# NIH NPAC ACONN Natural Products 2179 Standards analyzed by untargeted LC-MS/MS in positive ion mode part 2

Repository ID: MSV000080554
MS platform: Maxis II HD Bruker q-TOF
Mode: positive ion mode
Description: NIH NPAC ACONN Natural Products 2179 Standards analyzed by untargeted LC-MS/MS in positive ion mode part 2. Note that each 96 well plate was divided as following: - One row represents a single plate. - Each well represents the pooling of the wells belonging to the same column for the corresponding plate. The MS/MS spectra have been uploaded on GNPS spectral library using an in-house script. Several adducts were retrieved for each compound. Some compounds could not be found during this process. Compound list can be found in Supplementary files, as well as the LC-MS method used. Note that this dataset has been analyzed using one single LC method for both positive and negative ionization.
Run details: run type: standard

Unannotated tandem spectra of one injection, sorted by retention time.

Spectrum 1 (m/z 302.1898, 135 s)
76.034 5
84.080 58
85.086 31
100.038 20
102.091 100
103.093 6
137.106 6
144.103 8
154.088 10
161.129 11
165.009 10
165.100 8
168.104 8
183.108 6
184.116 6
201.124 53
202.125 11
243.133 10

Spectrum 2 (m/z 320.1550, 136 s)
84.079 36
148.027 11
155.998 12
166.041 12
174.008 7
180.986 10
211.074 20
216.094 7
222.103 7
227.073 8
229.086 23
239.072 26
242.071 8
257.082 100
258.085 11
259.096 8
275.092 14
320.155 65

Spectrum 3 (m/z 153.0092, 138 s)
78.996 79
79.020 26
88.993 32
90.980 22
97.007 100
101.014 26
104.995 42
106.973 16
108.989 13
109.011 30
110.018 39
123.008 30
126.997 15
138.960 12
139.002 28
140.980 39
141.014 12
141.988 15

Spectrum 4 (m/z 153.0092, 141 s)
72.937 24
78.996 100
79.021 28
88.972 12
97.008 87
98.980 13
101.015 36
104.995 11
106.973 13
108.957 11
108.989 12
109.011 15
110.020 26
118.017 52
123.009 27
139.003 12
140.981 13
141.014 23

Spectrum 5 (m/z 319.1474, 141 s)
84.080 42
84.959 100
102.972 18
138.093 14
162.975 68
165.104 31
180.985 76
183.113 13
198.994 34
213.092 13
220.096 14
229.085 20
237.053 13
240.989 13
255.067 37
257.080 29
273.076 25
319.149 24

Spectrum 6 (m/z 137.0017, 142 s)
74.974 5
77.972 7
77.987 25
86.003 52
86.992 61
87.926 7
87.982 6
87.997 7
95.009 100
95.999 91
97.002 6
104.014 30
107.000 7
116.006 17
120.965 5
125.013 7

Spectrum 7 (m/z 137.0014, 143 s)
69.983 4
76.996 8
77.987 41
86.004 34
86.993 76
87.986 6
94.975 5
95.009 96
95.998 100
97.005 12
104.015 53
106.995 6
116.002 4

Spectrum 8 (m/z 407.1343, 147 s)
130.065 22
146.063 26
147.056 31
156.042 12
158.061 28
188.083 17
198.067 18
199.074 11
211.077 13
212.084 15
213.089 12
214.099 14
240.077 18
241.088 16
343.118 100
344.126 19
371.117 85
372.116 14

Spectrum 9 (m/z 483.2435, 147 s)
72.042 10
85.030 6
100.040 21
102.093 8
156.090 8
165.102 26
168.102 10
183.113 10
184.094 26
201.124 8
283.128 100
284.133 8
289.105 7
370.708 7
405.241 7
423.229 10
423.271 23
483.237 10

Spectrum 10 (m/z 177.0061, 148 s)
76.998 5
77.988 6
86.003 32
86.997 16
91.054 7
95.009 100
96.007 27
97.004 13
98.000 4
104.014 58
105.012 11
108.994 7
116.006 20
117.002 13
118.001 12
125.011 16
146.010 6
147.005 13

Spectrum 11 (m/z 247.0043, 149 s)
90.902 22
108.912 12
109.977 7
125.001 21
126.924 4
140.996 13
143.012 36
143.982 24
153.893 38
159.007 100
168.919 27
168.994 21
171.906 49
171.977 8
186.899 6
186.930 79
187.002 37
189.913 7

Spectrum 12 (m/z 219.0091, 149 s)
125.974 12
143.983 44
144.094 5
157.020 4
158.952 5
159.007 100
200.999 7
219.009 8

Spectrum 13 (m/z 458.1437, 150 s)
130.028 6
169.076 8
195.092 11
198.078 8
211.089 7
221.071 6
224.043 8
230.055 6
239.082 7
266.092 6
366.132 12
379.126 6
394.132 15
395.113 11
422.127 100
423.127 16
440.140 14
441.262 9

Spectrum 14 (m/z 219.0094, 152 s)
78.998 6
97.010 7
99.002 10
110.988 7
122.985 5
125.974 7
128.066 5
129.079 5
134.955 8
140.995 11
142.978 5
143.932 5
143.982 51
158.955 6
159.008 100
159.976 5
200.995 5

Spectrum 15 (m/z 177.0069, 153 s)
76.999 10
86.003 40
86.996 16
91.057 6
95.008 100
96.006 41
97.002 15
104.014 56
105.014 9
108.997 6
116.005 21
117.004 12
117.999 7
125.011 12
146.007 7

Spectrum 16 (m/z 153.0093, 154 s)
78.994 17
97.006 100
101.013 16
104.958 8
106.977 10
106.992 8
109.013 26
110.017 17
114.008 8
115.023 11
118.021 9
122.965 14
123.011 45
132.019 18
140.980 26
141.017 16
141.990 20
142.992 20

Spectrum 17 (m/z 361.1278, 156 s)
130.027 27
130.064 69
142.061 18
146.059 39
157.014 20
158.061 44
161.071 18
176.081 18
186.064 22
188.087 29
214.062 27
215.065 26
216.078 100
260.031 34
283.110 17
301.107 53
343.120 52
361.127 70

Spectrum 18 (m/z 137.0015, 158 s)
77.986 35
86.004 28
86.993 49
95.009 100
95.999 53
97.002 14
99.005 6
103.971 4
104.014 40
116.005 25
125.010 11

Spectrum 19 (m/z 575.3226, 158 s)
100.040 37
102.091 49
113.061 17
133.098 15
138.090 44
165.102 24
166.087 16
166.108 14
175.093 65
183.112 13
201.124 100
249.160 23
250.148 23
275.150 45
276.155 15
283.129 37
349.176 21
549.290 16

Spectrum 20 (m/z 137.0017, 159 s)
76.996 7
77.986 11
78.996 4
86.002 20
86.991 70
88.000 6
95.009 100
95.998 58
97.001 5
104.014 40
116.005 10
118.947 7
125.013 7

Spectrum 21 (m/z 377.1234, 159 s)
129.044 18
130.028 12
130.064 12
132.045 60
146.061 51
147.059 27
159.055 22
174.054 37
176.084 20
177.067 20
198.067 13
214.063 24
238.060 18
239.066 12
256.072 100
257.079 26
331.118 15
359.113 11

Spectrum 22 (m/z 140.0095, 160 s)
78.995 9
80.991 23
83.038 16
88.994 33
97.007 100
99.002 91
102.953 9
106.954 9
108.971 31
117.017 25
117.841 6
124.968 23
125.002 10
126.977 10

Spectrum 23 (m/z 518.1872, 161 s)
105.033 4
121.065 19
183.092 4
211.078 41
212.079 4
398.156 100
398.659 45
399.163 10
479.184 71
479.685 29
480.186 9

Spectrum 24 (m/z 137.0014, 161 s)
76.997 9
77.987 18
86.002 26
86.993 91
94.987 7
95.010 100
95.998 67
97.996 5
102.951 5
104.015 32
104.993 4
116.006 17

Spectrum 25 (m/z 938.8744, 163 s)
121.067 14
161.138 6
164.105 9
221.055 9
272.067 6
297.160 15
391.211 12
398.161 49
398.663 50
479.184 28
479.689 16
501.272 9
585.239 10
751.331 19
779.035 6
779.341 100
780.340 24
938.878 9

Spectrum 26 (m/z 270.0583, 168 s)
79.021 9
103.055 9
130.066 100
131.069 11
170.060 7
192.044 5
201.052 22
210.055 16
219.064 13
221.027 5
230.024 13
239.040 7
240.059 20
247.036 5
248.035 16
254.025 6
266.045 20
267.047 9

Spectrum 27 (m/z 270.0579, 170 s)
105.044 8
115.053 9
120.021 7
130.066 100
131.068 11
153.022 11
154.064 6
168.075 6
185.062 6
187.031 6
201.047 18
210.056 16
221.024 15
230.019 8
231.051 6
240.059 44
266.044 36
267.050 8

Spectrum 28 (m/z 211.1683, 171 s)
81.068 26
91.052 35
95.087 27
105.070 21
107.050 28
107.084 25
109.102 86
111.080 45
122.071 23
123.081 96
133.102 22
135.118 40
137.097 100
138.108 21
149.133 31
163.114 28
175.150 48
193.157 20

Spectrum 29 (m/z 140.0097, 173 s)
78.951 13
80.991 20
96.967 17
97.008 98
99.003 100
106.957 18
107.016 15
110.011 20
111.999 23
117.016 18
122.019 15
122.969 12
123.975 12
124.964 74
124.999 32
125.943 12
126.999 13
133.029 16

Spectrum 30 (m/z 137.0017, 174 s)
77.987 22
86.003 33
86.993 88
95.009 100
95.975 6
95.998 94
99.005 5
102.953 4
104.015 38
104.065 4
116.005 25
118.949 4

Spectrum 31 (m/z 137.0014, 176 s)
71.008 5
74.010 5
77.989 17
86.002 21
86.992 58
87.912 5
87.927 5
87.991 9
92.863 7
95.009 100
95.999 95
97.000 22
104.013 46
104.956 7
107.991 5
116.006 19
120.970 5
125.010 9

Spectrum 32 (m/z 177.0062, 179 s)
86.003 29
86.994 16
87.996 8
95.009 100
96.005 32
97.003 11
104.014 54
105.013 12
108.995 7
116.006 28
117.002 12
118.000 9
125.011 14
126.009 6
146.009 5
147.005 10

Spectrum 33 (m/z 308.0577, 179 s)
74.930 86
79.019 21
116.007 43
119.018 22
152.946 75
154.065 100
170.957 51
188.967 100
191.040 40
196.042 81
197.048 24
209.049 57
210.042 31
218.051 90
239.047 36
248.055 30
248.971 48
280.084 21

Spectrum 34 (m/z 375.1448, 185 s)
130.065 100
170.055 7
186.067 19
214.063 13
215.068 6
252.969 4
298.112 5
327.105 7
343.117 16
344.123 5

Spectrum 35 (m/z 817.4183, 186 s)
201.040 5
214.048 2
260.127 3
275.148 2
296.092 2
428.245 3
466.265 2
498.282 15
499.288 7
520.220 2
648.398 2
649.309 17
650.315 8
651.323 3
666.402 10
667.404 5
677.314 2
817.426 100

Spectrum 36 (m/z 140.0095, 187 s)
78.997 67
80.989 23
88.994 19
97.008 77
99.005 100
101.993 27
106.009 26
108.954 19
113.957 16
117.016 43
118.990 12
119.015 74
122.970 26
124.965 76
125.001 44
125.971 24
131.994 18

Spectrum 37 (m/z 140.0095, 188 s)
78.955 22
80.012 13
93.978 14
97.007 56
99.003 100
106.010 16
109.995 6
117.013 14
119.010 13
123.980 14
124.963 47
127.967 10
129.949 14

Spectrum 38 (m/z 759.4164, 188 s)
95.085 32
107.084 6
109.099 37
147.121 9
149.100 12
152.036 11
161.097 9
161.135 9
173.101 8
175.114 16
187.116 7
203.104 7
217.157 28
245.123 13
245.155 100
246.159 25
410.285 8
727.406 13

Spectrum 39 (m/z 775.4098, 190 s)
93.070 9
95.085 42
109.101 70
147.116 7
149.098 11
152.034 10
161.096 7
175.114 11
189.131 5
189.165 11
199.152 7
217.159 17
245.155 100
246.157 14
256.098 7
464.212 5
482.207 8
743.396 19

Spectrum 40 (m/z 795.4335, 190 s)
95.085 29
109.101 48
121.103 28
131.085 40
148.113 33
149.097 27
152.034 100
170.045 66
230.122 35
245.155 95
258.107 60
288.127 33
300.126 32
466.224 31
605.289 25
623.302 40
727.381 24
727.417 29

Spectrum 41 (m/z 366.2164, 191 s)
99.045 13
130.065 36
133.106 9
143.058 10
144.081 17
145.077 16
169.078 11
171.092 42
173.103 18
174.111 10
184.061 15
199.090 30
225.141 10
247.010 11
270.160 27
298.157 99
299.157 19
366.221 100

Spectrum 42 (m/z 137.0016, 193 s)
76.997 5
77.986 30
86.004 38
86.993 74
87.022 5
87.919 4
88.001 4
95.008 60
96.000 100
99.004 5
104.014 57
116.006 40
116.993 6
125.011 14

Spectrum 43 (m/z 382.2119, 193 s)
99.095 5
124.070 5
130.064 100
131.068 20
132.064 5
132.080 6
135.016 5
152.033 5
158.059 6
158.108 5
159.090 12
160.079 9
240.230 8
286.156 26
314.153 29
315.154 15
326.149 7
382.209 15

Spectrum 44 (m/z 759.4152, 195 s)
95.048 5
95.086 28
109.101 56
119.083 5
133.101 6
147.116 5
149.097 7
152.035 9
175.113 11
217.161 19
245.154 100
246.160 17
247.152 5
288.129 6
410.272 5
445.188 5
445.223 9
727.409 16

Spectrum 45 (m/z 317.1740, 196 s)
84.958 58
91.055 57
105.069 55
107.086 53
115.053 37
119.084 76
129.072 41
133.101 100
137.095 36
145.106 50
147.117 36
154.077 37
161.099 37
161.134 35
175.110 58
191.141 40
219.140 52
317.174 67

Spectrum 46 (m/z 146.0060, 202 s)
86.992 57
90.950 28
95.010 69
96.000 61
104.015 48
107.869 22
108.963 100
116.909 33
119.936 35
122.936 40
135.918 36
138.973 27
140.826 18

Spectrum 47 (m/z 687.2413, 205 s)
130.065 100
131.069 9
170.060 17
174.065 7
186.066 8
214.061 62
215.069 50
216.077 60
217.080 11
343.119 32
344.124 12
345.135 71
346.138 17
687.247 21

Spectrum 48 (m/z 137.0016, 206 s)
76.997 5
77.988 33
86.002 20
86.993 76
87.925 9
87.991 10
95.008 96
95.998 100
97.000 10
104.012 23
105.005 8
107.000 10
107.999 5
116.007 13

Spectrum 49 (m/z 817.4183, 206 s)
201.040 8
296.093 3
386.232 4
428.250 3
490.224 4
498.292 8
520.235 5
537.257 7
563.230 4
607.302 3
649.313 8
650.317 4
666.401 6
667.407 4
677.313 7
799.421 8
800.411 3
817.426 100

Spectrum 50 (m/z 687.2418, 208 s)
130.066 100
131.067 9
157.052 7
170.056 19
186.077 6
198.064 6
202.058 8
214.062 78
215.069 47
216.078 39
217.083 17
320.124 6
323.166 8
343.117 42
344.119 12
345.134 75
346.136 26
687.246 20

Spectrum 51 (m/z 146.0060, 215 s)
70.957 9
72.935 15
74.978 8
76.996 11
86.004 24
86.992 21
87.008 10
90.949 9
95.008 100
95.999 72
104.013 41
105.013 9
109.960 10
115.999 8
116.911 14
117.912 8
117.995 10
134.920 14

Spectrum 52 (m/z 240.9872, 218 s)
84.959 100
102.970 23
118.946 4
121.998 10
134.011 7
152.989 14
155.083 5
162.957 8
162.974 12
180.986 27
182.011 6
184.985 4
198.993 11
200.012 5

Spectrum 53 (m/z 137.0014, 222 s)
77.988 40
78.997 9
79.983 5
86.002 25
86.993 100
87.995 10
88.976 7
90.000 8
95.010 55
95.897 5
96.000 71
96.987 4
97.003 7
104.016 32
109.988 4
116.006 12
120.964 4
125.010 8

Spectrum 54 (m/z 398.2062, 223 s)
129.025 11
143.061 12
171.055 29
200.078 10
214.065 11
228.078 12
241.122 14
242.130 13
255.114 19
256.120 25
257.128 15
270.123 100
271.133 29
300.135 18
301.139 17
302.149 12
366.192 11
379.306 14

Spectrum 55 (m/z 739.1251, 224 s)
388.150 4
590.071 5
609.083 4
617.070 4
632.103 6
646.073 5
651.112 7
663.061 5
676.116 5
678.114 4
691.076 6
693.135 6
703.111 9
706.096 4
721.129 21
722.134 6
723.131 6
739.130 100

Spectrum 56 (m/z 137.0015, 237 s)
77.987 12
86.001 34
86.919 6
86.992 41
87.911 8
95.008 70
95.978 6
95.999 100
97.005 8
104.014 55
105.012 14
116.007 8
116.994 9

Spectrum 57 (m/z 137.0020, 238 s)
77.986 42
82.087 6
86.002 11
86.991 54
88.001 5
95.010 100
95.999 51
99.006 6
104.014 11
106.999 5
108.022 9
116.007 25
120.967 7
125.011 5

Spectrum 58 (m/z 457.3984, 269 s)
110.061 7
128.070 14
146.082 6
183.176 6
240.202 12
240.233 100
241.235 13
345.275 6
457.403 43

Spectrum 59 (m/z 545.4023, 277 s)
103.972 1
106.076 1
120.999 1
137.133 3
177.978 1
314.288 1
380.655 1
407.278 1
411.295 2
435.214 1
500.148 2
505.958 1
510.480 2
527.486 2
528.446 1
528.482 3
529.483 3
545.406 100

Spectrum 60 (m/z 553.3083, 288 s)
73.047 4
147.118 4
223.062 4
225.044 12
251.047 100
252.049 21
285.008 5
299.059 5
307.111 58
308.115 12
363.174 82
364.173 18
419.186 5
419.238 60
420.247 10
475.299 38
476.306 11

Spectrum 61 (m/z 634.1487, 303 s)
80.947 1
89.054 1
184.892 1
225.042 1
226.045 1
229.043 1
251.071 1
285.023 1
286.016 1
356.073 1
358.226 1
372.117 1
431.078 1
589.289 1
612.060 1
631.989 1
632.247 1
634.155 100

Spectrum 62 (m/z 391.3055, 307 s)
75.025 1
78.926 2
79.018 10
80.018 1
85.034 1
93.036 1
97.030 2
103.055 1
113.015 1
115.057 1
117.078 1
149.003 1
149.021 1
275.883 1
281.150 1
331.293 1
347.157 1
391.306 100

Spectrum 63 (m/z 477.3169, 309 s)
109.069 1
125.062 1
152.028 1
235.062 1
253.054 1
365.118 1
365.197 11
366.204 2
421.837 1
441.350 1
460.424 1
477.321 100

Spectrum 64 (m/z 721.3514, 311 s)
82.940 2
90.975 3
111.047 2
134.956 1
159.114 2
184.075 2
225.015 2
357.071 3
369.171 2
382.307 2
428.233 2
435.222 1
455.174 2
459.768 1
587.291 4
607.354 3
608.325 2
721.357 100

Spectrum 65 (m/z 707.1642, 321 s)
74.047 1
91.058 2
165.097 1
227.041 1
283.280 1
285.008 1
287.012 1
288.992 1
299.075 1
301.053 1
357.065 1
358.068 1
371.160 1
376.092 1
432.094 1
440.685 1
694.306 1
707.172 100

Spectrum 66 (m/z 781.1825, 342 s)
91.057 2
104.110 2
106.953 2
140.069 2
168.066 2
225.063 3
226.044 4
257.045 2
285.018 3
300.071 3
301.055 4
302.062 2
356.068 2
358.068 2
399.891 2
507.216 2
648.185 2
781.189 100

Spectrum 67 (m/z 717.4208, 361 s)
137.097 6
151.112 18
193.159 11
441.218 12
497.282 100
498.286 22
717.431 57

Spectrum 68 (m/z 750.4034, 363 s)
331.146 5
693.354 15
694.359 6
695.350 6
709.385 100
710.389 41
711.385 33
712.393 4

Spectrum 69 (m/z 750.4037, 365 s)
331.146 5
693.354 15
694.357 5
695.354 4
709.384 100
710.388 37
711.383 31

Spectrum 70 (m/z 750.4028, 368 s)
693.351 14
694.356 7
695.357 5
709.384 100
710.389 34
711.385 29
712.387 5

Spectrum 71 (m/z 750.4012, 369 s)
331.146 5
693.351 13
694.355 5
695.355 7
709.383 100
710.384 27
711.383 32

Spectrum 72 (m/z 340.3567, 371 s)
70.062 4
84.072 5
111.002 3
144.081 1
210.042 3
234.876 3
256.054 2
322.356 4
340.357 100

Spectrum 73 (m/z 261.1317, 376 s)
92.946 4
105.072 8
133.067 11
145.067 11
147.069 4
154.965 5
161.098 5
170.994 17
172.990 5
175.998 4
178.125 6
190.989 4
200.956 4
213.876 7
220.872 11
228.890 5
233.900 7
261.133 100

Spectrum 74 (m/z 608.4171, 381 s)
133.097 2
134.071 2
158.963 2
162.998 3
177.048 1
177.081 1
204.985 2
255.233 1
290.957 2
292.840 2
311.297 2
335.094 3
393.149 2
422.184 2
517.283 2
549.374 2
597.740 2
608.424 100
